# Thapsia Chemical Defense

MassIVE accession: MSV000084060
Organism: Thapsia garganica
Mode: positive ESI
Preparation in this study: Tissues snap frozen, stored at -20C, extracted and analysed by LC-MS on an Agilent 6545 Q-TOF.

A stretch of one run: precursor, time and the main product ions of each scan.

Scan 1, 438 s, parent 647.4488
46.9814 | 9; 95.0827 | 34; 97.0982 | 18; 269.2157 | 7; 323.2180 | 44; 323.2904 | 2; 325.2377 | 26; 325.7556 | 4; 325.9366 | 5; 326.2383 | 18; 345.3197 | 1; 346.0582 | 3; 347.2191 | 39; 347.3064 | 1; 410.1821 | 4; 414.3257 | 4; 644.0861 | 8; 647.4496 | 100

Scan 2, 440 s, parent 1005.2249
88.0732 | 1; 186.2214 | 14; 224.0616 | 2; 343.0193 | 1; 371.1024 | 1; 372.0952 | 1; 373.1028 | 1; 376.6959 | 3; 432.0837 | 3; 447.7257 | 2; 449.1057 | 1; 619.5278 | 1; 787.1135 | 2; 921.9838 | 2; 998.6624 | 1; 999.4356 | 1; 1001.0339 | 1; 1005.2189 | 100

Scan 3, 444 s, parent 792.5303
81.0302 | 12; 81.0733 | 5; 153.0501 | 4; 186.2209 | 30; 210.1228 | 8; 239.2324 | 6; 467.2967 | 9; 474.2896 | 16; 490.2798 | 12; 512.2957 | 10; 513.3054 | 5; 535.2863 | 26; 536.2910 | 26; 615.4993 | 7; 616.4961 | 12; 688.5242 | 5; 774.5245 | 4; 792.5339 | 100

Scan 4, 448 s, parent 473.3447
211.8981 | 4; 261.1358 | 17; 305.1562 | 18; 429.3154 | 10; 473.3492 | 100

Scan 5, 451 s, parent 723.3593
408.1600 | 2; 613.2233 | 1; 719.4377 | 1; 719.4964 | 1; 723.3613 | 100

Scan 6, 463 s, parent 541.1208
87.0415 | 9; 87.0720 | 1; 89.0591 | 16; 450.8712 | 2; 541.1188 | 100

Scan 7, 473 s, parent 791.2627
450.1287 | 4; 507.7155 | 1; 548.3336 | 2; 565.4238 | 1; 637.4515 | 1; 787.1215 | 2; 789.5949 | 1; 791.2634 | 100

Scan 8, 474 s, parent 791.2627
61.0465 | 5; 85.0278 | 4; 96.9307 | 1; 213.9432 | 2; 330.9974 | 4; 357.0653 | 2; 482.4881 | 1; 485.1096 | 3; 535.2817 | 1; 786.3439 | 1; 786.5571 | 1; 787.4968 | 3; 791.2613 | 100

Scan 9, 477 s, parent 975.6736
145.0852 | 2; 186.2239 | 2; 358.8114 | 1; 509.1410 | 3; 567.8592 | 1; 611.2889 | 1; 633.4256 | 2; 634.4269 | 1; 651.4439 | 12; 652.4394 | 1; 653.8347 | 1; 689.4609 | 2; 690.4496 | 1; 799.4803 | 1; 891.1885 | 4; 969.4178 | 1; 971.6457 | 1; 975.6745 | 100

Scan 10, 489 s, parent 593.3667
111.8555 | 13; 211.0655 | 18; 225.0738 | 100; 252.1294 | 42; 323.1443 | 68; 323.1667 | 12; 323.2096 | 8; 487.3405 | 67; 523.4960 | 6

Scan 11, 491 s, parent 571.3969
94.0734 | 86; 94.1053 | 6; 94.1195 | 8; 105.0697 | 49; 105.0983 | 2; 177.1110 | 21; 187.1443 | 4; 235.1305 | 29; 457.1670 | 8; 484.4700 | 19; 571.3952 | 100

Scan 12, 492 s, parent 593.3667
186.2194 | 100; 195.1029 | 74; 195.1309 | 9; 307.1468 | 56; 307.2010 | 4; 323.1463 | 54; 377.2928 | 32; 431.2705 | 12; 488.5044 | 16; 589.8979 | 39

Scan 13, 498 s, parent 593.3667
60.0442 | 24; 73.0469 | 57; 79.0129 | 90; 81.0676 | 73; 81.1014 | 3; 119.0839 | 66; 195.0984 | 47; 223.1289 | 66; 223.1933 | 3; 323.1441 | 30; 323.3554 | 22; 431.2781 | 100; 431.3917 | 6

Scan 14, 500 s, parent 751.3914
60.0427 | 5; 60.0588 | 1; 276.2746 | 1; 478.5202 | 1; 575.4338 | 2; 575.4598 | 1; 734.4591 | 3; 746.5688 | 1; 746.9279 | 2; 748.7096 | 1; 751.3905 | 100

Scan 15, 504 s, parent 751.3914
133.0879 | 5; 337.3326 | 2; 341.1669 | 3; 369.2429 | 5; 567.4298 | 1; 615.5054 | 2; 751.3905 | 100

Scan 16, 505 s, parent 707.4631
69.0684 | 36; 95.0842 | 12; 117.0691 | 10; 125.0949 | 19; 125.1056 | 10; 134.9822 | 100; 135.0057 | 17; 135.0445 | 5; 340.9840 | 10; 383.0811 | 25; 427.2192 | 6; 453.2374 | 9; 497.6896 | 12; 525.4203 | 14; 573.4877 | 5; 573.8596 | 8; 575.9858 | 9; 633.3474 | 19

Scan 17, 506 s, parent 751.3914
380.3732 | 1; 468.7821 | 1; 516.2791 | 4; 635.3408 | 4; 746.8167 | 1; 751.3936 | 100

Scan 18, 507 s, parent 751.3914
285.1792 | 10; 285.2203 | 1; 373.0726 | 1; 463.3265 | 3; 463.3512 | 1; 565.2396 | 11; 595.4700 | 6; 639.4949 | 2; 639.5223 | 1; 745.7971 | 2; 746.7695 | 1; 746.9678 | 2; 749.5051 | 2; 751.3931 | 100

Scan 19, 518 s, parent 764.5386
60.0442 | 40; 101.0708 | 6; 102.0915 | 100; 764.5369 | 37

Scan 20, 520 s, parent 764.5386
60.0441 | 93; 101.0707 | 11; 102.0912 | 100

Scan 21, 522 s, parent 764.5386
60.0439 | 39; 101.0707 | 5; 102.0911 | 100; 764.5392 | 41

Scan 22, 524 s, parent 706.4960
44.0489 | 3; 495.2640 | 6; 496.2669 | 3; 551.3263 | 15; 607.3908 | 26; 607.4858 | 3; 663.4536 | 100; 663.8806 | 2; 664.4511 | 4

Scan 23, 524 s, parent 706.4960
44.0483 | 9; 57.0688 | 3; 383.1422 | 6; 439.2032 | 34; 495.1882 | 2; 495.2660 | 100; 495.4542 | 4; 496.1653 | 2; 496.2704 | 10; 551.3280 | 54; 607.3917 | 10

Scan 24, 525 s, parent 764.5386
60.0442 | 38; 101.0710 | 5; 102.0913 | 100; 764.5374 | 39

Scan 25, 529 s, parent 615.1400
45.0335 | 13; 58.0713 | 3; 73.0465 | 21; 74.0461 | 8; 90.0623 | 2; 109.0270 | 4; 224.0878 | 4; 268.0098 | 4; 268.9981 | 7; 270.0000 | 6; 283.0523 | 5; 403.9771 | 5; 404.9781 | 4; 494.5805 | 3; 611.5247 | 2; 611.9753 | 5; 612.3851 | 2; 615.1400 | 100

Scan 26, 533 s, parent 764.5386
60.0438 | 52; 101.0701 | 3; 102.0911 | 100; 102.1258 | 6; 764.5381 | 44

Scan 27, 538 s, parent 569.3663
138.0284 | 100; 138.0649 | 9; 167.0324 | 57; 174.0532 | 41; 175.1241 | 18; 175.1422 | 12; 181.1192 | 33; 281.1346 | 82; 337.1996 | 97; 337.2710 | 7; 351.2142 | 13; 396.0596 | 37; 396.4181 | 46; 404.8972 | 30; 407.2787 | 8; 433.2191 | 48; 433.2829 | 7; 463.3432 | 20

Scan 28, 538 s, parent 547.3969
111.0400 | 100; 246.1179 | 39; 301.2964 | 6; 410.2971 | 26

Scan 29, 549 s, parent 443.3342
185.9303 | 2; 261.1304 | 38; 443.3372 | 100

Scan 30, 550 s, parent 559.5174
57.0695 | 19; 499.9329 | 6; 556.1532 | 4; 556.7972 | 5; 559.5181 | 100
